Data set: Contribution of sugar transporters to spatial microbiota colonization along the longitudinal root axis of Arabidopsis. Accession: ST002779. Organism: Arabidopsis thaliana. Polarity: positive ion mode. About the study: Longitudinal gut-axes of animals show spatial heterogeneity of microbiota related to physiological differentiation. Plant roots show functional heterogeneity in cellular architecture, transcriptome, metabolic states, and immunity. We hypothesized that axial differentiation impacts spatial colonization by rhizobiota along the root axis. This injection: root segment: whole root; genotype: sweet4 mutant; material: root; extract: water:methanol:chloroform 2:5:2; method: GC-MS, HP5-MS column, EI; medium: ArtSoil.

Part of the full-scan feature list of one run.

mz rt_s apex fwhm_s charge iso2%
75.0 938 2.1e5 2 1 -
83.1 938 2.3e4 2 - -
97.1 938 2.1e4 2 - -
185.1 938 2.1e4 2 1 -
313.3 938 6.3e5 2 1 7
73.1 938 2.9e5 2 1 -
132.0 938 2.6e5 2 - -
129.0 938 2.0e5 2 1 -
145.1 938 1.6e5 2 1 -
131.0 938 8.1e4 2 - -
328.3 938 6.3e4 2 1 8
201.1 938 5.9e4 2 1 9
133.0 938 5.7e4 2 - -
69.1 938 3.7e4 2 - -
269.2 938 3.6e4 1 1 -
285.2 938 3.5e4 1 1 8
116.1 938 2.6e4 2 - -
243.1 938 2.3e4 2 1 12
361.2 938 3.1e4 2 1 16
259.1 957 1.2e5 2 1 11
189.1 957 6.2e4 2 1 -
100.0 957 3.1e4 3 - -
359.1 957 2.3e4 2 1 -
258.1 960 2.1e5 2 - -
159.0 960 7.5e4 2 1 -
243.1 960 6.4e4 2 1 -
218.1 963 8.6e4 5 - -
308.1 963 3.0e4 2 1 13
103.1 965 5.6e4 5 - -
307.1 965 2.5e4 5 - -
205.1 965 7.3e4 5 1 -
322.1 965 3.7e4 5 - -
319.1 966 4.9e4 5 1 22
207.1 966 2.6e4 6 1 -
117.0 966 2.3e4 5 - -
217.1 966 2.3e5 5 - -
219.1 966 2.5e4 6 - -
73.1 966 2.1e5 5 1 -
129.0 966 3.7e4 4 - -
361.2 966 1.6e5 2 1 19
204.1 966 8.5e4 2 - -
169.0 966 3.3e4 2 1 -
271.1 966 3.2e4 2 1 -
243.1 966 2.9e4 2 1 29
191.1 966 2.8e4 3 1 11
217.1 974 3.0e5 2 1 9
73.1 974 1.8e5 2 1 -
191.1 974 1.5e5 2 1 9
319.1 974 7.2e4 2 - -
265.1 974 7.2e4 2 1 14
129.0 974 3.4e4 2 - -
133.0 974 3.0e4 2 - -
103.1 974 2.5e4 2 1 -
305.1 975 3.1e5 2 1 16
318.1 975 1.7e5 2 - -
204.1 975 6.1e4 2 - -
320.1 975 3.3e4 2 1 10
432.2 975 3.0e4 2 - -
433.2 975 2.8e4 2 1 18
367.2 975 2.6e4 2 - -
291.1 975 2.1e4 2 1 -
221.1 975 2.7e4 3 1 15
355.1 976 2.6e4 2 1 24
232.1 976 2.1e4 2 1 9
319.1 986 4.1e4 2 1 16
205.1 986 2.3e4 2 1 -
204.1 993 2.9e4 2 1 11
333.1 1018 3.6e4 2 1 18
341.3 1023 7.1e5 2 1 8
117.0 1023 5.3e5 2 1 5
132.0 1023 3.1e5 2 - -
73.1 1023 3.0e5 2 1 -
129.0 1023 2.2e5 2 1 -
145.1 1023 2.1e5 2 1 -
75.0 1023 2.1e5 2 1 7
131.0 1023 8.0e4 2 - -
201.1 1023 7.9e4 2 - -
133.0 1023 7.3e4 2 - -
69.1 1023 4.5e4 2 - -
313.2 1023 4.5e4 2 1 -
297.3 1023 3.9e4 2 1 -
83.1 1023 3.0e4 2 - -
116.1 1023 2.9e4 2 - -
257.2 1023 2.8e4 2 1 9
97.1 1023 2.8e4 2 - -
185.1 1023 2.7e4 2 1 -
187.1 1023 2.5e4 2 - -
159.1 1023 2.4e4 2 1 8
95.1 1023 2.2e4 2 - -
98.1 1023 2.2e4 2 - -
81.1 1023 2.1e4 2 - -
356.3 1023 9.9e4 2 1 8
202.1 1025 7.5e4 2 1 -
243.1 1026 4.8e4 3 - -
191.1 1026 3.0e4 2 1 17
299.1 1026 9.7e4 2 1 15
227.0 1026 7.9e4 2 1 12
315.1 1026 6.2e4 2 1 26
211.0 1026 5.3e4 2 1 12
422.1 1026 2.5e4 2 1 19
255.1 1026 2.4e4 2 1 -
398.1 1026 2.3e4 2 1 17
242.1 1027 6.8e4 2 - -
156.1 1027 3.9e4 2 - -
183.1 1027 3.2e4 2 1 -
128.1 1027 3.1e4 2 - -
414.2 1027 2.4e5 2 1 16
325.1 1027 3.1e4 2 1 -
333.1 1032 3.8e4 2 - -
218.1 1043 3.9e4 2 1 11
299.1 1070 2.2e4 2 1 15
73.1 1075 5.7e4 2 - -
299.1 1075 4.5e4 2 1 17
387.2 1075 3.9e4 2 1 20
217.1 1095 2.7e4 3 1 -
318.1 1113 3.7e4 2 1 15
315.1 1113 2.6e4 2 1 20
299.1 1113 2.2e4 2 1 17
204.1 1137 2.3e4 2 1 11
204.1 1141 9.6e4 2 1 10
73.1 1142 4.8e4 5 - -
217.1 1142 3.6e4 3 1 13
361.2 1146 2.2e4 2 1 18
221.1 1148 2.4e4 2 1 14
281.0 1148 2.1e4 2 1 22
355.1 1148 3.0e4 2 1 25
186.1 1171 6.0e4 2 1 6
361.2 1198 5.4e6 2 1 17
217.1 1198 1.7e6 2 1 11
73.1 1198 1.0e6 2 1 11
437.2 1198 9.3e5 2 1 22
271.1 1198 7.0e5 2 1 12
147.1 1198 6.7e5 2 1 14
169.1 1198 5.3e5 2 1 8
243.1 1198 3.8e5 2 1 29
103.1 1198 3.5e5 2 1 5
319.2 1198 3.5e5 2 - -
129.0 1198 3.4e5 2 1 21
191.1 1198 2.6e5 2 1 9
331.2 1198 1.7e5 2 1 24
204.1 1198 1.6e5 2 - -
205.1 1198 1.4e5 2 1 -
230.1 1198 1.4e5 2 - -
320.2 1198 1.4e5 2 - -
189.1 1198 1.2e5 2 1 -
229.1 1198 1.1e5 2 - -
257.1 1198 1.0e5 2 1 -
231.1 1198 9.2e4 2 - -
133.0 1198 8.9e4 2 1 11
157.1 1198 8.7e4 2 1 15
117.0 1198 8.2e4 2 1 13
305.1 1198 7.0e4 2 - -
321.2 1198 6.2e4 2 1 7
143.0 1198 6.1e4 2 1 -
155.1 1198 5.6e4 2 - -
203.1 1198 5.6e4 2 - -
291.1 1198 5.1e4 2 - -
215.1 1198 5.0e4 2 - -
207.0 1198 4.7e4 3 1 -
347.1 1198 3.7e4 2 1 27
247.1 1198 3.7e4 2 1 13
306.1 1198 3.3e4 2 - -
232.1 1198 3.1e4 2 - -
233.1 1198 3.1e4 2 - -
293.1 1198 3.0e4 2 1 -
241.1 1198 3.0e4 2 - -
435.2 1198 2.9e4 2 - -
183.0 1198 2.4e4 2 1 -
101.0 1198 2.3e4 2 - -
69.0 1198 2.3e4 2 - -
227.1 1198 2.2e4 2 - -
307.1 1198 2.2e4 2 1 11
317.1 1198 2.1e4 2 - -
451.3 1198 4.0e5 2 1 22
221.1 1198 9.0e4 2 1 13
259.1 1198 6.0e4 2 1 12
345.1 1198 5.1e4 2 1 -
355.1 1198 4.6e4 2 1 23
450.3 1198 4.4e4 2 - -
281.0 1198 2.9e4 2 1 20
429.1 1198 3.0e4 2 1 -
197.0 1199 2.1e4 2 1 -
239.2 1207 2.5e4 2 1 -
185.1 1235 5.2e4 2 1 2
361.2 1235 3.1e4 2 1 15
204.1 1240 3.5e4 2 1 10
361.2 1240 2.6e4 2 1 17
355.1 1244 3.1e4 2 1 23
221.1 1244 2.8e4 2 1 17
281.0 1244 2.8e4 2 1 19
429.1 1244 2.5e4 2 1 -
361.2 1256 2.3e4 2 1 15
267.2 1267 2.5e4 2 1 -
267.2 1272 2.8e4 3 1 -
204.1 1284 4.9e4 2 1 11
239.1 1284 2.4e4 2 1 7
281.0 1288 3.0e4 2 1 18
221.1 1288 3.0e4 2 1 15
355.1 1288 3.2e4 2 1 22
204.1 1297 1.0e5 2 1 10
